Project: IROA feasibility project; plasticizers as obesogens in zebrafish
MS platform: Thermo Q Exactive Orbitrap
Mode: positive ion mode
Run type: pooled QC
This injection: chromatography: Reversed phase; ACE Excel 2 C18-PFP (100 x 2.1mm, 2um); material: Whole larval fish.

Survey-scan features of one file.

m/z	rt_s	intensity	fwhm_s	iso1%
73.532	4	1.4e5	1	-
162.998	4	7.7e5	13	-
147.970	4	3.4e5	1	-
130.522	4	3.2e5	2	-
171.149	4	3.0e5	34	-
158.003	4	2.3e5	30	-
118.086	5	1.1e6	34	-
199.987	5	5.7e5	5	-
119.013	5	3.2e5	2	-
149.988	5	1.5e5	1	-
128.971	5	1.4e5	3	-
90.055	5	4.2e5	33	-
195.993	5	1.7e5	4	-
126.972	5	1.6e5	2	-
156.966	5	1.5e5	11	-
148.977	6	7.2e5	19	-
143.040	7	1.8e5	8	-
94.005	10	2.4e5	16	-
74.060	10	3.5e5	24	-
176.972	10	4.2e5	27	-
186.956	10	2.0e5	30	-
119.081	18	1.6e5	23	-
116.053	20	2.4e5	29	-
159.969	27	1.2e6	26	-
122.019	29	2.0e5	26	-
120.024	33	1.7e5	27	-
83.022	33	2.5e5	23	-
98.984	33	2.4e5	30	-
139.982	33	6.9e5	30	-
74.531	35	2.2e5	1	-
114.004	35	1.9e5	3	-
94.521	35	1.8e5	3	-
207.985	35	1.4e5	3	-
95.044	35	3.9e5	3	-
158.012	35	3.5e5	3	-
195.025	35	3.0e5	3	19
88.525	35	2.8e5	4	-
89.545	35	2.2e5	2	-
187.986	35	1.8e5	4	-
90.020	35	1.6e5	3	-
101.025	35	1.5e5	3	-
118.984	35	1.5e5	3	-
72.009	35	1.4e5	2	-
91.024	35	6.9e5	3	-
218.984	35	5.6e5	3	-
162.007	35	5.3e5	3	4
94.546	35	3.1e5	3	-
142.035	35	3.0e5	3	-
147.025	35	2.2e5	3	-
89.035	35	1.7e5	29	-
147.516	35	1.7e5	3	-
128.520	35	1.4e5	3	-
91.542	36	1.3e6	3	-
241.999	36	1.2e6	3	-
136.008	36	6.9e5	3	-
174.024	36	5.7e5	3	-
148.027	36	4.9e5	3	-
123.040	36	4.4e5	3	11
147.030	36	3.8e5	3	14
144.992	36	3.7e5	3	-
84.038	36	3.3e5	3	-
106.004	36	2.6e5	3	-
172.008	36	2.2e5	4	11
155.030	36	2.0e5	3	-
219.984	36	1.8e5	3	-
146.508	36	1.6e5	3	-
165.051	36	1.6e5	3	-
260.010	36	1.4e5	2	-
82.014	36	1.3e6	3	-
83.060	36	8.7e5	5	-
97.534	36	3.4e5	3	-
71.029	36	3.1e5	3	-
108.536	36	1.7e5	3	-
151.994	36	1.7e5	2	-
118.035	36	1.6e5	3	13
79.520	36	6.6e5	3	-
243.996	36	3.5e5	3	17
101.527	36	3.4e5	3	-
177.957	36	1.9e5	3	-
124.500	36	1.6e5	3	-
195.968	36	1.5e5	11	-
127.003	36	3.7e5	3	-
120.981	36	3.2e5	3	-
100.029	36	3.2e5	3	-
154.036	36	2.9e5	3	-
97.029	36	2.5e5	4	-
169.976	36	2.1e5	3	-
74.032	36	2.0e5	3	-
265.014	36	1.8e5	3	-
211.002	36	1.8e5	4	-
133.983	36	1.8e5	3	-
79.516	36	1.4e5	2	-
132.998	36	6.0e5	3	-
82.022	36	4.2e5	3	-
114.987	36	3.6e5	3	-
142.989	36	3.3e5	3	-
107.001	36	3.2e5	3	-
102.535	36	3.1e5	3	-
185.023	36	3.1e5	3	-
70.514	36	3.0e5	3	-
84.011	36	2.6e5	3	-
74.531	36	2.6e5	2	-
92.541	36	2.4e5	3	-
147.989	36	2.2e5	3	-
92.043	36	2.0e5	3	-
154.497	36	1.7e5	3	-
135.000	36	1.6e5	3	-
123.014	36	1.5e5	3	-
70.979	36	1.4e5	3	-
86.026	36	1.4e5	2	-
100.024	37	1.1e6	3	3
171.991	37	9.5e5	3	7
91.524	37	4.0e5	3	-
111.039	37	3.5e5	4	-
243.000	37	3.2e5	3	-
88.521	37	2.3e5	3	-
97.991	37	2.3e5	3	-
139.527	37	2.2e5	3	-
200.973	37	2.1e5	3	-
74.033	37	1.9e5	1	-
72.009	37	1.7e5	1	-
134.992	37	1.7e5	3	-
124.024	37	1.6e5	3	-
170.040	37	1.6e5	3	-
239.966	37	9.4e5	3	16
100.033	37	8.6e5	4	-
257.976	37	5.5e5	3	16
223.989	37	4.0e5	3	-
198.940	37	4.0e5	3	16
89.545	37	2.2e5	1	-
216.950	37	9.4e5	3	15
116.070	37	9.1e5	2	6
214.917	37	8.3e5	3	-
234.961	37	3.8e5	3	16
255.943	37	3.6e5	3	-
115.086	37	3.1e5	2	-
232.928	37	6.0e5	3	-
282.905	37	3.4e5	1	-
284.938	37	2.4e5	1	15
170.957	38	5.7e5	2	-
334.915	38	3.4e5	1	21
266.927	38	3.4e5	1	17
402.901	38	2.8e5	1	21
350.891	38	2.2e5	1	-
177.996	38	2.2e5	1	18
154.980	38	2.1e5	2	-
193.974	38	2.1e5	2	-
136.969	38	2.0e5	1	-
268.960	38	1.9e5	1	29
318.936	38	1.8e5	1	33
418.879	38	1.8e5	1	-
470.888	38	1.6e5	1	-
156.042	38	5.3e5	2	5
169.094	38	2.5e5	5	-
134.966	38	1.4e5	2	-
356.908	38	1.1e6	2	8
424.895	38	1.0e6	2	8
340.930	38	9.1e5	2	16
408.920	38	8.5e5	2	20
492.884	38	5.5e5	2	10
476.905	38	4.1e5	2	-
304.896	38	3.8e5	2	-
560.870	38	3.5e5	2	-
544.894	38	3.1e5	2	21
628.860	38	2.8e5	2	-
372.883	38	1.9e5	2	-
748.853	38	1.4e5	1	-
313.036	38	1.3e5	3	-
164.920	38	5.3e5	1	-
696.847	38	2.6e5	2	-
612.882	38	2.3e5	1	23
440.870	38	2.2e5	2	-
680.865	38	1.9e5	2	-
300.896	38	2.8e5	1	-
764.835	38	1.8e5	1	-
180.894	38	1.5e5	1	-
83.022	39	5.8e5	5	-
156.948	39	2.4e5	2	-
744.844	39	2.0e5	1	-
710.849	39	1.8e5	1	-
832.816	39	1.4e5	1	-
514.876	39	1.2e6	1	7
770.851	39	1.1e6	1	11
838.833	39	9.1e5	1	-
582.860	39	8.8e5	1	9
650.848	39	7.1e5	1	10
718.840	39	6.3e5	1	14
906.825	39	5.2e5	1	-
786.827	39	5.2e5	1	-
462.860	39	5.1e5	1	-
854.808	39	3.7e5	1	-
676.857	39	2.6e5	1	-
83.037	39	2.5e5	1	-
642.866	39	2.2e5	1	-
974.814	39	2.0e5	1	-
668.869	39	2.0e5	1	-
608.872	39	1.9e5	1	24
600.879	39	1.5e5	1	-
190.911	39	8.8e5	3	-
394.873	39	6.9e5	1	8
326.885	39	5.9e5	1	-
530.846	39	2.3e5	1	-
666.821	39	1.9e5	1	-
598.838	39	1.7e5	1	-
556.857	39	9.2e5	1	-
692.833	39	7.1e5	1	-
624.848	39	6.6e5	1	-
760.820	39	5.6e5	1	-
572.835	39	4.1e5	1	-
490.869	39	3.8e5	1	-
640.822	39	3.3e5	1	-
828.806	39	3.1e5	1	-
558.855	39	3.1e5	1	-
105.042	39	3.0e5	4	-
626.846	39	2.6e5	1	-
750.790	39	2.5e5	1	-
776.797	39	2.2e5	1	-
844.786	39	1.9e5	1	-
896.793	39	1.9e5	1	-
574.829	39	1.8e5	1	-
762.823	39	1.6e5	1	-
488.871	39	1.3e6	1	-
436.859	39	1.1e6	1	-
370.867	39	6.4e5	1	-
504.846	39	5.8e5	1	-
546.830	39	5.5e5	1	-
614.814	39	4.2e5	1	-
438.853	39	4.1e5	1	-
548.826	39	3.4e5	1	-
384.846	39	3.2e5	1	-
682.807	39	2.9e5	1	-
672.773	39	2.7e5	1	-
616.815	39	2.7e5	1	-
452.830	39	2.5e5	1	-
506.843	39	2.3e5	1	-
564.799	39	2.1e5	1	-
386.841	39	1.5e5	1	-
300.883	40	1.1e6	1	-
412.852	40	9.0e5	1	-
426.829	40	8.2e5	1	-
286.907	40	7.4e5	1	-
478.843	40	7.3e5	1	-
428.826	40	6.0e5	1	-
480.841	40	5.2e5	1	-
302.880	40	4.9e5	1	-
536.800	40	4.2e5	1	-
494.815	40	3.9e5	1	-
538.800	40	3.8e5	1	-
604.788	40	2.8e5	1	-
606.783	40	2.8e5	1	-
236.890	40	2.7e5	2	-
496.815	40	2.6e5	1	-
554.775	40	2.5e5	1	-
562.805	40	2.4e5	1	-
442.804	40	2.3e5	1	-
316.858	40	2.3e5	1	-
552.772	40	2.1e5	1	-
622.757	40	2.0e5	1	-
414.849	40	1.5e5	1	-
358.841	40	1.3e6	1	-
400.827	40	1.2e6	1	-
250.867	40	1.2e6	2	-
344.866	40	1.2e6	1	-
150.932	40	1.1e6	2	-
402.824	40	1.1e6	1	-
416.801	40	9.0e5	1	-
360.839	40	8.5e5	1	-
191.077	40	8.1e5	2	-
177.061	40	7.8e5	1	-
470.810	40	6.2e5	1	-
468.815	40	6.0e5	1	-
486.787	40	4.4e5	1	-
155.078	40	4.3e5	3	-
374.817	40	4.0e5	2	-
528.770	40	3.9e5	1	-
484.786	40	3.7e5	1	-
404.821	40	3.3e5	1	-
420.796	40	3.3e5	1	-
526.772	40	3.2e5	1	-
544.744	40	3.1e5	1	-
278.876	40	2.6e5	1	-
596.758	40	2.5e5	1	-
376.814	40	2.5e5	2	-
612.731	40	2.5e5	1	-
542.747	40	2.4e5	1	-
171.053	40	2.4e5	1	-
530.764	40	2.0e5	1	-
346.861	40	1.9e5	1	-
594.757	40	1.9e5	1	-
444.800	40	1.8e5	1	-
546.740	40	1.8e5	1	-
472.807	40	1.8e5	1	-
588.725	40	1.7e5	2	-
670.693	40	1.7e5	1	-
488.784	40	1.6e5	1	-
252.865	40	1.4e5	2	-
500.761	40	1.3e5	1	-
334.836	40	1.1e6	2	-
292.852	40	1.1e6	2	-
332.839	40	1.1e6	2	-
418.797	40	8.4e5	1	-
460.780	40	5.9e5	1	-
193.034	40	4.6e5	1	-
458.783	40	4.4e5	2	-
336.833	40	3.9e5	2	-
474.759	40	3.4e5	2	-
534.713	40	3.2e5	2	-
518.742	40	3.2e5	1	-
462.779	40	2.8e5	1	-
434.771	40	2.8e5	2	-
602.700	40	2.7e5	1	-
478.753	40	2.5e5	2	-
432.775	40	2.4e5	2	-
516.743	40	2.2e5	2	-
520.738	40	2.1e5	1	-
576.697	40	2.1e5	1	-
660.658	40	1.7e5	1	-
662.660	40	1.6e5	1	-
604.699	40	1.5e5	1	-
146.165	40	1.5e5	1	-
584.730	40	1.4e5	1	-
644.685	40	1.4e5	1	-
600.704	40	1.4e5	1	-
392.794	40	1.1e6	2	-
408.767	40	1.1e6	2	-
350.810	40	1.1e6	2	-
348.812	40	1.1e6	2	-
210.887	40	8.4e5	2	-
390.797	40	7.8e5	2	-
164.909	40	7.2e5	2	-
394.791	40	5.6e5	2	-
476.757	40	5.1e5	2	-
592.673	40	2.6e5	2	-
594.670	40	2.3e5	2	-
536.712	40	2.3e5	2	-
532.718	40	2.0e5	2	-
492.728	40	1.9e5	2	-
209.009	40	1.8e5	1	-
490.732	40	1.5e5	2	-
574.699	40	1.5e5	1	-
634.656	40	1.3e5	1	-
322.810	40	9.8e5	2	-
382.767	40	8.3e5	2	-
268.847	40	8.1e5	2	-
406.772	40	7.7e5	2	-
466.729	40	6.4e5	2	-
326.804	40	6.1e5	2	-
124.923	40	5.9e5	3	-
450.754	40	5.7e5	2	-
384.764	40	5.6e5	2	-
380.769	40	5.5e5	2	-
468.724	40	4.7e5	2	-
452.749	40	3.6e5	2	-
464.731	40	3.6e5	2	-
448.755	40	3.5e5	2	-
508.710	40	3.4e5	2	-
526.683	40	3.2e5	2	-
510.707	40	2.4e5	2	-
566.670	40	2.4e5	2	-
582.644	40	2.2e5	2	-
568.665	40	2.1e5	2	-
522.687	40	1.8e5	2	-
506.713	40	1.8e5	2	-
608.644	40	1.7e5	2	-
444.719	40	1.6e5	2	-
650.630	40	1.6e5	1	-
550.690	40	1.6e5	2	-
626.623	40	1.6e5	1	-
624.625	40	1.4e5	1	-
586.635	40	1.3e5	2	-
324.808	41	1.2e6	2	-
338.785	41	1.1e6	2	-
398.740	41	1.1e6	2	-
200.859	41	8.7e5	2	-
284.819	41	8.7e5	2	-
342.779	41	7.9e5	2	-
456.698	41	7.2e5	2	-
142.900	41	7.0e5	2	-
396.744	41	6.9e5	2	-
458.695	41	6.0e5	2	-
410.766	41	5.7e5	2	-
440.722	41	4.9e5	2	-
442.721	41	4.0e5	2	-
225.064	41	3.7e5	2	-
482.702	41	3.6e5	2	-
524.688	41	3.5e5	2	-
438.726	41	3.3e5	2	-
426.741	41	3.2e5	2	-
514.655	41	3.1e5	2	-
498.680	41	2.8e5	2	-
584.640	41	2.6e5	2	-
402.733	41	2.5e5	2	-
540.661	41	2.5e5	1	-
484.700	41	2.5e5	2	-
460.690	41	2.4e5	2	-
500.677	41	2.4e5	2	-
542.658	41	2.4e5	1	-
480.704	41	2.0e5	2	-
572.614	41	2.0e5	1	-
556.638	41	1.7e5	2	-
